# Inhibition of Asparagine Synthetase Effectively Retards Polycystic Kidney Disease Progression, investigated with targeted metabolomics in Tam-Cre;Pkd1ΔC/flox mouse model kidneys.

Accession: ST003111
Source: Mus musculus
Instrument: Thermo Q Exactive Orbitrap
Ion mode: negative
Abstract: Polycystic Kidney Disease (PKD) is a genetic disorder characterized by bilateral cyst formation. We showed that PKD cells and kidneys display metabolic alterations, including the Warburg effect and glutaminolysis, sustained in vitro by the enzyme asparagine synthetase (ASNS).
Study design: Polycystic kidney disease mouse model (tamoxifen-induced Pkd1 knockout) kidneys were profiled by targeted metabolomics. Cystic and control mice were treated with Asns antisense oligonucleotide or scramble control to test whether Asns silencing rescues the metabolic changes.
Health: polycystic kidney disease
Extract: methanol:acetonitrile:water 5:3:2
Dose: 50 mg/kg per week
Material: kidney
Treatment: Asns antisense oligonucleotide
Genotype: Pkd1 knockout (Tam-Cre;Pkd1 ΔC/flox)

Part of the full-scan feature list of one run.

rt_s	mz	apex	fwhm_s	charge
47	128.996	9.3e4	4	-
47	416.899	8.3e4	1	-
47	314.969	7.7e4	2	-
47	182.968	7.5e4	4	-
47	468.912	7.4e4	1	-
47	294.903	7.3e4	2	-
47	566.889	7.2e4	1	-
47	414.904	5.6e4	2	-
47	280.927	5.6e4	1	-
47	346.916	1.9e5	2	-
47	264.913	1.8e5	2	-
47	120.032	1.6e5	72	-
47	330.943	1.5e5	2	-
47	302.948	1.5e5	2	-
47	318.922	1.5e5	2	-
47	100.965	1.1e5	4	-
47	384.951	8.6e4	1	-
47	484.886	7.4e4	1	-
47	144.954	6.5e4	2	-
47	334.895	6.2e4	2	-
47	332.901	5.5e4	2	-
48	248.939	2.5e5	2	-
48	232.966	1.2e5	3	-
48	288.932	8.6e4	2	-
48	180.952	6.0e4	3	-
48	220.945	2.5e5	3	-
48	204.971	1.6e5	3	-
48	236.919	1.5e5	3	-
48	160.936	1.2e5	1	-
48	206.929	1.2e5	2	-
48	222.903	8.5e4	2	-
48	198.963	7.0e4	3	-
48	384.893	5.9e4	2	-
48	261.985	5.2e4	68	-
48	100.986	1.0e5	5	-
48	302.890	9.8e4	3	-
48	304.906	9.7e4	2	-
48	286.916	9.7e4	2	-
48	288.875	5.7e4	2	-
48	318.864	5.4e4	2	-
48	190.955	5.3e4	2	-
49	220.887	1.9e5	3	-
49	204.913	1.2e5	3	-
49	178.934	9.1e4	2	-
49	236.861	6.2e4	2	-
49	162.960	5.7e4	3	-
49	94.981	1.6e5	2	-
49	260.880	7.8e4	3	-
49	244.906	6.7e4	3	-
49	176.984	5.3e4	4	-
49	146.035	5.2e4	66	-
50	134.895	1.3e5	2	-
50	140.012	6.4e4	13	-
51	130.087	1.7e5	2	-
51	99.006	2.7e5	6	-
51	177.968	1.3e5	4	-
51	111.020	7.0e4	8	-
51	137.036	6.8e4	3	-
51	195.906	6.1e4	52	-
52	134.895	1.8e5	2	-
52	151.026	2.6e5	1	-
52	180.067	2.3e5	1	-
52	135.031	1.4e5	2	-
52	177.968	1.3e5	1	-
52	134.047	1.0e5	7	1
52	279.039	5.9e4	1	-
53	130.087	6.4e5	2	1
53	378.886	7.3e4	2	-
53	92.025	5.9e4	4	-
53	158.082	5.9e4	10	-
53	68.014	2.5e5	2	-
53	109.041	1.3e5	4	-
53	177.968	1.6e5	1	-
53	192.965	7.0e4	22	-
53	193.963	6.9e4	37	-
54	194.906	4.0e5	11	-
54	134.895	1.9e5	2	-
54	201.026	9.7e4	9	1
54	174.993	6.5e4	21	-
54	117.929	1.5e5	8	-
54	78.919	4.1e5	1	-
54	72.009	1.3e5	2	-
54	127.001	2.9e5	3	-
54	94.981	1.2e5	5	-
56	177.968	1.6e5	1	-
56	72.009	1.5e5	2	-
57	85.004	9.8e4	7	-
57	78.919	4.0e5	6	-
57	177.968	1.8e5	2	-
57	136.892	8.0e4	21	-
57	98.025	3.1e5	7	-
57	68.014	3.0e5	4	-
57	134.895	2.3e5	4	-
57	75.009	3.7e5	11	-
58	68.014	2.7e5	1	-
58	134.895	2.2e5	1	-
60	126.965	5.2e5	3	-
60	72.009	1.6e5	4	-
60	98.025	3.2e5	1	-
60	267.074	1.8e5	2	1
60	194.906	3.3e5	19	-
60	109.041	1.5e5	1	-
61	68.014	3.0e5	3	-
61	134.895	2.4e5	3	-
61	127.001	2.7e5	6	-
61	109.041	1.5e5	2	-
61	121.030	1.1e5	2	-
61	94.981	1.1e5	1	-
62	177.968	1.9e5	4	-
63	78.919	3.9e5	2	-
63	121.030	9.7e4	2	-
63	109.041	1.6e5	2	-
63	174.955	1.1e5	15	-
63	106.041	1.4e5	12	-
64	93.021	9.8e4	25	-
64	236.971	4.3e5	62	-
64	177.968	2.1e5	2	-
64	383.114	1.1e5	3	1
64	201.026	9.5e4	8	-
64	320.092	7.2e4	9	-
64	176.970	6.5e4	57	-
64	176.950	5.8e4	17	-
64	134.895	2.2e5	3	-
64	202.987	1.3e5	23	-
64	174.955	1.2e5	4	-
64	84.009	5.9e4	16	-
65	155.002	1.1e5	22	-
65	238.969	7.0e4	63	-
65	134.047	6.0e4	31	-
65	177.968	1.9e5	2	-
65	78.919	3.9e5	2	-
66	95.025	1.0e5	24	-
66	84.009	6.1e4	10	-
66	107.025	5.6e4	18	-
66	75.009	4.0e5	8	1
66	98.025	3.5e5	8	-
66	68.014	3.3e5	6	-
66	127.001	2.7e5	3	-
66	72.009	1.9e5	6	-
66	106.041	1.5e5	3	-
66	65.015	1.2e5	45	-
66	136.052	6.5e4	53	-
66	87.020	6.0e4	32	-
66	82.030	7.1e4	56	-
67	78.919	4.0e5	1	-
67	121.030	9.1e4	3	-
68	201.025	7.6e4	4	-
68	134.895	2.2e5	3	-
68	177.968	2.1e5	5	-
68	178.051	1.6e5	7	-
68	94.981	1.3e5	6	-
68	106.041	1.2e5	1	-
68	75.009	2.9e5	1	-
68	235.979	6.7e4	64	-
68	87.045	7.7e4	9	-
69	109.041	1.5e5	4	-
69	78.919	4.0e5	3	-
69	85.004	1.4e5	13	-
69	72.009	1.9e5	3	-
70	141.017	6.6e5	3	-
70	164.072	1.1e5	6	-
70	78.919	3.7e5	1	-
70	75.009	3.5e5	2	-
71	109.041	1.4e5	1	-
71	271.940	5.9e4	52	-
71	98.025	3.5e5	4	-
71	97.041	2.3e5	14	-
71	85.004	1.5e5	3	-
71	69.009	1.4e5	25	-
71	106.041	1.2e5	27	-
71	92.025	1.1e5	21	-
72	68.014	3.2e5	8	-
72	72.009	1.8e5	4	-
72	109.041	1.6e5	5	-
72	72.993	8.5e4	27	-
72	74.025	3.4e5	8	-
72	126.965	5.0e5	9	-
72	127.001	2.6e5	8	-
72	177.968	1.9e5	3	-
73	176.950	5.3e4	7	-
73	121.030	9.6e4	5	-
74	85.004	1.4e5	1	-
74	75.009	4.0e5	6	-
74	78.919	3.9e5	4	-
75	85.004	1.6e5	3	-
75	72.009	2.0e5	2	-
75	116.035	8.9e4	14	-
75	87.045	7.8e4	2	-
75	102.020	6.1e4	56	-
75	177.968	2.0e5	2	-
75	164.072	1.0e5	1	-
76	134.895	2.3e5	3	-
76	96.970	1.2e5	3	-
76	141.017	6.8e5	7	-
76	98.025	3.3e5	1	-
76	127.001	2.3e5	1	-
76	99.020	1.6e5	12	-
77	114.020	7.4e4	42	-
77	107.025	5.3e4	29	-
77	120.032	1.2e5	16	-
78	127.001	2.3e5	2	-
78	134.895	1.6e5	2	-
78	94.981	1.1e5	4	-
78	121.030	8.9e4	2	-
78	103.015	6.2e4	45	-
78	86.025	2.0e5	3	-
79	75.009	3.8e5	3	-
79	85.004	1.6e5	2	-
79	80.917	4.3e5	6	-
79	127.001	2.4e5	3	-
79	89.024	1.4e5	2	-
79	121.030	9.1e4	1	-
80	109.041	1.3e5	3	-
80	94.981	1.2e5	2	-
80	98.025	3.5e5	4	-
80	87.045	7.8e4	16	-
80	176.950	5.2e4	4	-
81	126.965	4.8e5	5	-
81	86.025	1.9e5	1	1
81	194.906	2.8e5	4	-
82	177.968	2.0e5	11	-
82	94.981	1.1e5	1	-
82	141.017	6.1e5	2	-
82	75.009	3.8e5	2	-
82	97.041	2.1e5	5	-
82	109.041	1.3e5	2	-
83	68.014	2.9e5	6	-
83	85.004	1.6e5	4	-
83	121.030	1.0e5	4	-
83	141.017	5.9e5	2	-
84	98.025	3.6e5	3	-
84	99.020	1.6e5	2	-
84	141.017	6.2e5	3	-
84	85.004	1.5e5	4	-
85	127.001	2.5e5	2	-
85	134.895	2.2e5	8	-
85	72.009	2.0e5	19	-
85	126.965	5.0e5	3	-
85	97.041	2.2e5	3	-
85	73.041	5.4e4	57	-
85	80.917	4.3e5	6	-
85	98.025	3.5e5	1	-
85	68.014	2.8e5	11	-
85	93.021	9.8e4	8	-
86	115.051	3.3e5	14	-
86	132.923	6.2e4	50	-
86	174.955	1.1e5	1	-
86	121.030	9.4e4	4	-
87	98.025	3.5e5	3	-
87	194.906	2.8e5	3	-
87	127.001	2.6e5	6	-
87	99.020	1.5e5	3	-
87	112.986	8.7e4	15	-
87	74.025	3.4e5	5	-
87	97.041	2.1e5	1	-
87	109.041	1.4e5	4	-
88	141.017	6.2e5	2	-
88	216.854	5.9e4	39	-
89	86.025	2.0e5	6	-
90	126.965	4.8e5	4	-
90	75.009	3.8e5	14	-
90	134.895	1.7e5	1	-
91	141.017	6.3e5	2	-
91	97.041	2.0e5	4	-
91	80.917	4.2e5	8	-
91	78.919	3.9e5	6	-
91	121.030	9.8e4	5	-
91	141.017	6.1e5	2	-
91	194.906	2.9e5	3	-
92	74.025	3.4e5	3	-
92	89.024	1.6e5	5	1
92	85.004	1.4e5	2	-
92	115.040	9.1e4	4	-
92	134.895	2.0e5	3	-
93	94.981	1.2e5	12	-
94	97.041	1.9e5	1	-
94	187.010	1.1e5	16	1
94	141.017	6.2e5	3	-
94	74.025	3.4e5	3	-
94	109.041	1.1e5	2	-
94	99.020	1.5e5	7	-
94	85.004	1.5e5	3	-
95	126.965	4.9e5	2	-
95	187.010	1.2e5	2	-
95	115.051	3.2e5	1	-
95	68.014	2.4e5	2	-
95	97.041	2.1e5	2	-
95	134.895	1.6e5	2	-
95	89.024	1.6e5	3	-
95	127.001	2.5e5	4	-
96	74.025	3.1e5	2	-
96	126.965	4.7e5	2	-
96	115.051	2.9e5	1	-
97	99.020	1.4e5	3	-
97	92.025	1.0e5	11	-
97	98.025	3.5e5	8	-
97	86.025	2.0e5	22	-
97	97.041	2.0e5	3	-
97	134.895	1.6e5	2	-
97	89.024	1.5e5	2	-
97	112.986	1.0e5	2	-
97	116.035	9.6e4	21	-
97	103.004	6.5e4	38	-
97	84.009	6.4e4	31	-
97	68.014	2.5e5	4	-
97	109.041	1.2e5	4	1
98	115.051	3.0e5	1	-
98	115.051	3.2e5	2	-
99	126.965	4.8e5	3	-
99	80.917	4.0e5	3	-
99	85.004	1.4e5	3	-
100	75.009	3.5e5	2	-
100	201.026	2.6e5	21	-
100	134.895	1.6e5	1	-
100	101.061	6.8e4	7	-
101	85.004	1.3e5	4	-
101	75.009	3.7e5	4	-
101	127.001	3.2e5	4	-
102	160.936	1.2e5	4	-
102	99.020	1.5e5	14	-
102	87.020	6.5e4	34	-
102	115.051	3.3e5	16	-
102	121.030	9.5e4	2	-
103	68.014	2.6e5	5	-
103	109.041	1.2e5	2	-
104	97.041	2.1e5	3	-
104	784.150	1.2e5	1	-
104	391.571	1.1e5	1	-
104	201.026	3.8e5	4	-
104	127.001	3.7e5	3	-
104	72.009	2.0e5	14	-
104	376.870	2.8e5	1	1
104	454.798	2.4e5	1	1
104	460.792	2.2e5	2	1
104	374.872	1.4e5	2	-
104	178.844	5.3e4	3	-
104	432.085	2.2e5	1	-
104	156.991	9.3e4	23	-
105	98.025	2.6e5	13	-
105	97.041	2.3e5	7	-
105	187.010	2.0e5	9	1
105	109.041	1.7e5	5	1
105	95.025	1.1e5	8	-
105	91.030	8.5e4	12	-
105	222.956	7.4e4	59	-
105	204.124	7.4e4	1	-
105	71.014	5.9e4	68	-
105	221.958	2.3e5	58	-
105	459.600	1.5e5	1	-
105	174.955	1.2e5	11	-
105	421.183	8.0e4	1	-
105	124.052	7.3e4	11	-
105	172.994	6.6e4	8	-
105	247.119	6.1e4	1	-
105	110.036	5.9e4	14	-
105	199.997	2.6e5	1	-
105	68.014	2.2e5	3	-
106	202.987	2.2e5	11	-
106	231.078	1.9e5	1	-
106	416.193	1.2e5	1	-
106	174.059	1.1e5	1	-
106	361.150	7.3e4	1	-
106	188.972	6.5e4	7	-
106	165.019	5.4e4	1	-
106	392.101	2.8e5	1	-
106	177.968	2.5e5	22	-
106	228.124	2.0e5	1	-
106	238.913	9.6e4	5	-
106	785.210	9.1e4	2	-
106	215.002	8.7e4	1	-
106	217.003	4.2e5	12	1
106	231.081	1.1e5	1	-
106	184.098	7.0e4	1	-
106	248.079	6.7e4	1	-
106	347.135	5.6e4	2	-
106	176.950	5.5e4	25	-
106	160.939	5.4e4	12	-
106	297.098	4.9e5	1	-
106	220.960	1.8e5	59	-
106	243.171	6.6e4	1	-
107	216.124	5.2e5	1	-
107	261.134	1.8e5	1	-
107	417.119	1.6e5	1	-
107	186.114	1.3e5	1	-
107	254.140	1.0e5	2	-
107	236.977	6.2e4	63	-
107	268.155	4.2e5	1	-
107	157.087	1.7e5	4	1
107	475.352	1.3e5	1	-
107	179.065	8.1e4	2	-
107	171.048	6.1e4	2	-
107	357.141	1.7e5	2	1
107	320.150	1.2e5	1	-
107	231.124	6.9e4	2	-
107	168.989	5.4e5	1	-
107	371.157	3.9e5	2	1
107	215.129	3.0e5	2	-
107	212.979	2.8e5	1	-
107	106.041	2.7e5	5	-
107	193.080	1.7e5	1	-
